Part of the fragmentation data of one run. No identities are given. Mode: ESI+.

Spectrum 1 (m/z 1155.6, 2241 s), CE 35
498.6 (12), 628.7 (14), 715.6 (25), 773.0 (64), 788.1 (11), 829.1 (50), 838.8 (48), 857.9 (4), 887.6 (26), 970.4 (27), 991.7 (100), 992.4 (26), 1054.3 (31)

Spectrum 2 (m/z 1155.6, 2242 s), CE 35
367.0 (16), 368.4 (7), 383.3 (16), 405.5 (33), 424.1 (22), 450.9 (12), 599.3 (20), 717.4 (53), 727.5 (23), 740.6 (35), 777.7 (37), 804.5 (95), 819.9 (44), 826.6 (28), 827.5 (14), 847.3 (9), 858.0 (19), 895.6 (24), 916.2 (100), 991.7 (24), 992.7 (8), 1001.4 (38), 1009.3 (20), 1056.0 (29), 1071.9 (18), 1093.6 (25), 1095.9 (17), 1097.9 (21), 1099.3 (88), 1110.4 (19), 1137.7 (42)

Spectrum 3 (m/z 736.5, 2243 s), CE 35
595.5 (100)

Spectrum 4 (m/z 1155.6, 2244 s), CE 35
462.6 (13), 482.8 (8), 548.5 (8), 598.8 (27), 793.8 (63), 831.6 (27), 838.6 (10), 846.5 (16), 876.9 (10), 916.9 (22), 1008.2 (34), 1068.5 (17), 1070.4 (69), 1071.6 (41), 1087.7 (6), 1093.2 (42), 1094.2 (11), 1094.8 (30), 1109.5 (14), 1112.3 (8), 1136.3 (16), 1143.8 (100)

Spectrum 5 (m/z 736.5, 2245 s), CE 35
595.5 (100)

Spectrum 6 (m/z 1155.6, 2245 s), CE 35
549.3 (29), 769.3 (27), 790.3 (12), 844.5 (10), 857.9 (27), 884.4 (38), 986.1 (42), 991.6 (26), 1002.6 (42), 1009.6 (36), 1010.5 (71), 1035.9 (8), 1070.4 (87), 1077.7 (100), 1107.3 (51), 1120.9 (76), 1126.0 (62), 1138.7 (24)

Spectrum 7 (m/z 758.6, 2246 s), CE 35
237.4 (6), 327.1 (8), 367.3 (9), 403.7 (10), 437.4 (15), 443.5 (9), 478.6 (12), 496.4 (27), 497.3 (6), 502.7 (19), 503.5 (5), 525.5 (13), 584.6 (6), 585.5 (14), 608.7 (10), 615.5 (31), 616.6 (33), 617.6 (39), 618.6 (10), 642.2 (5), 659.4 (13), 673.7 (5), 681.7 (8), 694.0 (7), 697.4 (8), 708.7 (6), 711.1 (8), 712.6 (6), 715.5 (100), 716.4 (26), 722.4 (10), 723.2 (6), 725.6 (8), 738.7 (6), 739.6 (9), 740.3 (10)

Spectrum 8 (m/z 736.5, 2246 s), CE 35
595.5 (100)

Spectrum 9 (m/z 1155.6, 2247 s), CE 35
481.2 (14), 490.4 (38), 535.5 (11), 593.4 (6), 620.4 (22), 744.1 (62), 821.9 (18), 826.6 (12), 829.6 (23), 866.4 (11), 867.4 (18), 907.5 (8), 915.9 (6), 927.6 (10), 977.0 (26), 1001.6 (7), 1006.2 (59), 1065.8 (10), 1070.6 (35), 1074.7 (13), 1078.7 (52), 1111.7 (35), 1113.1 (100), 1118.1 (24), 1124.4 (50), 1137.5 (60)

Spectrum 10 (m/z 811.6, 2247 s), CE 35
411.4 (15), 433.4 (17), 459.5 (12), 484.9 (11), 509.2 (12), 518.3 (16), 519.6 (20), 520.5 (23), 521.4 (12), 533.7 (21), 534.6 (11), 535.6 (30), 536.4 (30), 540.4 (14), 541.4 (10), 567.5 (14), 591.4 (10), 611.4 (12), 633.6 (10), 663.5 (22), 672.3 (18), 679.4 (12), 697.7 (9), 713.7 (12), 715.7 (11), 725.3 (17), 728.4 (22), 751.7 (37), 753.4 (9), 754.6 (50), 767.2 (47), 768.0 (14), 777.4 (33), 781.3 (30), 795.5 (100), 804.6 (15)

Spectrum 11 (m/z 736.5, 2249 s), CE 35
595.5 (100)

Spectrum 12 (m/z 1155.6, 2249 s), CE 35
354.7 (12), 388.4 (41), 404.2 (75), 442.8 (49), 508.2 (100), 580.4 (22), 614.4 (15), 641.5 (18), 682.5 (26), 710.4 (21), 733.1 (7), 817.1 (22), 837.4 (46), 925.4 (24), 957.8 (38), 978.9 (19), 992.0 (33), 1008.8 (74), 1067.5 (43), 1091.4 (50), 1094.5 (11), 1095.5 (85), 1100.7 (25), 1108.9 (42), 1111.4 (55), 1115.1 (24), 1122.9 (17)

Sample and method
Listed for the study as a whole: Medicago truncatula, blank sample
MS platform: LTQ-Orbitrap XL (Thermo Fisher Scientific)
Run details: treatment: 34S-labeled; tissue: shoot; organism: Medicago truncatula; cultivar: Jemalong A17
Dataset: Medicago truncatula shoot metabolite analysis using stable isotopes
